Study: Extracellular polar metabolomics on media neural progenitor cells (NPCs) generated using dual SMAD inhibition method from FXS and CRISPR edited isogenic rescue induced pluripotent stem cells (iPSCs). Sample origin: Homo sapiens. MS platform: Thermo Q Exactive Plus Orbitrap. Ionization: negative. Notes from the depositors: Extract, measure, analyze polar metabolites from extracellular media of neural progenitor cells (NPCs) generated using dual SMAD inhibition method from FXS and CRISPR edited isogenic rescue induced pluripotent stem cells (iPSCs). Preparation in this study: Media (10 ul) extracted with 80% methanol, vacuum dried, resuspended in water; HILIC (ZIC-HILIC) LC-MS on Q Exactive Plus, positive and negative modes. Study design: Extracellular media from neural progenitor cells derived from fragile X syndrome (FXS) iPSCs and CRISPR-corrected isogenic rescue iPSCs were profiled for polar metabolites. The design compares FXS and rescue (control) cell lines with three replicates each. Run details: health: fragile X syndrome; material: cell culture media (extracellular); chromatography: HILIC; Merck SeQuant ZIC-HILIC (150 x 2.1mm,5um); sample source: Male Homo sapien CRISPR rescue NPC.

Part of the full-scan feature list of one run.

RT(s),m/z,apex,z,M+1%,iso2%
515,94.979,2.3e7,-,-,-
516,76.969,5.9e6,-,-,-
517,104.034,1.8e7,1,3,21
519,74.023,4.7e6,-,-,-
519,278.001,2.0e6,-,-,-
520,231.060,9.0e5,1,8,-
522,126.935,9.8e5,-,-,-
522,130.050,8.4e5,-,-,-
523,174.040,1.1e7,1,6,1
523,154.946,3.8e6,-,-,-
526,94.979,2.2e7,-,-,-
530,76.969,6.2e6,-,-,-
532,94.979,2.3e7,-,-,-
532,96.976,8.8e5,-,-,-
535,173.957,1.3e6,-,-,-
536,112.039,1.2e6,-,-,-
542,106.040,7.9e6,-,-,-
542,107.035,5.0e6,-,-,-
542,132.056,2.3e6,-,-,-
542,145.051,2.0e6,-,-,-
542,118.040,1.0e6,-,-,-
542,171.067,9.4e5,-,-,-
542,148.051,9.4e5,-,-,-
542,157.051,8.9e5,-,-,-
542,122.035,8.7e5,-,-,-
543,94.979,2.2e7,-,-,-
545,112.039,1.3e6,-,-,-
548,87.007,1.9e6,-,-,-
549,76.969,6.2e6,-,-,-
549,175.024,1.8e6,-,-,-
551,128.034,2.9e6,-,-,-
551,96.976,8.8e5,-,-,-
552,94.979,2.2e7,-,-,-
556,106.040,6.1e6,-,-,-
556,126.935,9.4e5,-,-,-
556,208.934,9.2e5,-,-,-
559,94.979,2.6e7,-,-,-
561,76.969,6.4e6,-,-,-
562,239.016,1.5e6,-,-,-
565,128.034,2.5e6,-,-,-
566,154.946,5.7e6,-,-,-
568,94.979,2.4e7,-,-,-
569,76.969,6.0e6,-,-,-
574,128.034,2.3e6,-,-,-
575,96.976,8.5e5,-,-,-
575,126.935,8.1e5,-,-,-
579,179.055,7.9e6,1,6,-
579,87.007,1.2e6,-,-,-
582,94.979,2.2e7,-,-,-
582,133.013,4.2e6,-,-,-
584,76.969,5.8e6,-,-,-
587,106.040,5.8e6,1,5,3
587,107.035,3.9e6,1,4,-
587,128.034,2.2e6,-,-,-
587,109.039,1.7e6,1,6,-
587,145.051,1.5e6,-,-,-
587,83.024,1.2e6,-,-,-
587,121.040,8.4e5,1,6,-
588,94.979,2.3e7,-,-,-
588,96.976,8.3e5,-,-,-
597,174.954,1.2e6,-,-,-
598,172.957,1.7e7,-,-,-
598,154.946,6.7e6,-,-,-
599,94.979,2.5e7,-,-,-
599,76.969,6.6e6,-,-,-
599,96.976,9.3e5,-,-,-
602,281.108,2.0e6,1,13,1
602,263.097,1.4e6,-,-,-
604,173.957,1.7e6,-,-,-
605,107.035,2.6e6,-,-,-
608,232.924,3.3e6,-,-,-
608,96.976,8.9e5,-,-,-
609,94.979,2.3e7,-,-,-
609,133.013,2.7e6,-,-,-
612,87.007,8.1e5,-,-,-
614,128.034,2.0e6,-,-,-
615,76.969,5.9e6,-,-,-
620,94.979,2.3e7,-,-,-
620,440.133,3.3e6,1,21,3
621,76.969,5.9e6,-,-,-
621,133.013,2.1e6,-,-,-
624,199.969,1.7e6,1,3,9
624,96.976,8.6e5,-,-,-
625,101.023,9.3e5,-,-,-
628,117.018,9.1e5,1,8,-
630,94.979,2.5e7,-,-,-
630,76.969,5.9e6,-,-,-
634,94.979,2.2e7,-,-,-
635,292.892,1.3e6,-,-,-
637,107.035,3.3e6,-,-,-
638,310.902,8.5e5,-,-,-
640,121.040,8.3e5,-,-,-
643,128.034,1.8e6,-,-,-
643,96.959,9.2e5,-,-,-
643,96.976,8.3e5,-,-,-
646,406.903,4.2e6,1,20,14
646,484.880,1.3e6,1,26,18
647,96.959,2.0e7,-,-,-
647,88.987,3.7e6,1,2,-
647,135.944,1.3e6,-,-,-
653,174.936,1.4e7,-,-,-
653,194.927,1.1e7,-,-,-
653,138.970,1.0e7,1,2,5
653,196.923,9.8e5,-,-,-
653,79.956,8.0e5,-,-,-
654,96.959,8.2e7,1,0,5
654,94.979,2.6e7,-,-,-
654,128.034,1.7e6,-,-,-
654,176.933,9.1e5,-,-,-
654,175.936,8.4e5,-,-,-
657,117.018,1.1e6,-,-,-
658,252.915,5.5e6,-,-,-
658,133.013,1.8e6,-,-,-
658,128.034,1.7e6,-,-,-
658,270.925,8.3e5,-,-,-
660,106.040,8.4e6,1,5,2
660,107.035,5.5e6,1,3,-
660,145.051,2.1e6,-,-,-
660,122.035,1.1e6,-,-,-
660,118.040,1.0e6,-,-,-
660,148.051,9.6e5,-,-,-
660,157.051,8.7e5,-,-,-
660,134.035,8.6e5,-,-,-
660,136.050,8.3e5,-,-,-
661,76.969,5.8e6,-,-,-
661,135.944,1.9e6,-,-,-
662,406.903,6.2e6,1,21,14
662,484.880,2.0e6,1,26,19
662,311.169,8.1e5,1,18,4
664,94.979,2.4e7,-,-,-
664,208.934,8.2e5,-,-,-
667,154.946,5.6e6,-,-,-
669,76.969,5.8e6,-,-,-
669,96.976,8.6e5,-,-,-
671,172.957,1.5e7,-,-,-
679,94.979,2.2e7,-,-,-
679,76.969,6.0e6,-,-,-
680,292.892,1.4e6,-,-,-
682,145.051,1.7e6,-,-,-
682,91.029,9.5e5,-,-,-
682,121.051,8.7e5,-,-,-
685,310.902,9.0e5,-,-,-
686,154.946,6.2e6,-,-,-
690,76.969,5.4e6,-,-,-
692,94.979,2.3e7,-,-,-
692,134.046,7.4e6,-,-,-
693,106.040,4.7e6,-,-,-
693,132.056,1.3e6,1,8,-
693,145.051,1.1e6,1,9,-
693,83.024,9.3e5,-,-,-
696,94.979,2.2e7,-,-,-
696,76.969,5.5e6,-,-,-
697,154.946,5.6e6,-,-,-
705,76.969,5.5e6,-,-,-
709,134.046,7.6e6,-,-,-
709,161.045,5.5e6,-,-,-
713,94.979,2.2e7,-,-,-
723,94.979,2.2e7,-,-,-
728,170.942,2.3e6,-,-,-
731,76.969,5.3e6,-,-,-
732,94.979,2.1e7,-,-,-
734,170.942,4.5e6,1,3,10
735,134.046,7.6e6,-,-,-
737,94.992,8.9e5,-,-,-
744,94.979,2.1e7,-,-,-
744,76.969,5.5e6,-,-,-
744,232.924,3.2e6,-,-,-
745,172.957,1.6e7,-,-,-
745,134.046,7.6e6,-,-,-
745,161.045,5.4e6,-,-,-
745,107.035,2.9e6,-,-,-
747,154.946,6.2e6,-,-,-
748,94.992,9.1e5,-,-,-
751,94.979,2.2e7,-,-,-
751,76.969,5.5e6,-,-,-
751,319.064,1.7e6,1,9,7
752,165.018,1.1e6,1,8,-
754,145.097,1.3e7,1,7,-
754,209.009,2.1e6,1,10,-
755,134.046,7.9e6,-,-,-
757,94.979,2.2e7,-,-,-
760,154.946,6.0e6,-,-,-
765,134.046,7.6e6,-,-,-
765,94.992,1.0e6,-,-,-
771,173.957,1.7e6,-,-,-
773,174.954,1.1e6,-,-,-
774,94.979,2.2e7,-,-,-
774,134.046,7.7e6,-,-,-
774,76.969,5.3e6,-,-,-
777,173.103,1.5e7,-,-,-
781,94.979,2.1e7,-,-,-
783,173.103,1.8e7,1,7,-
783,131.081,5.2e6,1,6,-
783,369.198,8.1e5,1,12,-
786,154.946,6.1e6,-,-,-
786,192.087,1.3e6,-,-,-
787,76.969,5.3e6,-,-,-
787,94.992,1.1e6,-,-,-
791,134.046,8.3e6,-,-,-
797,94.979,2.1e7,-,-,-
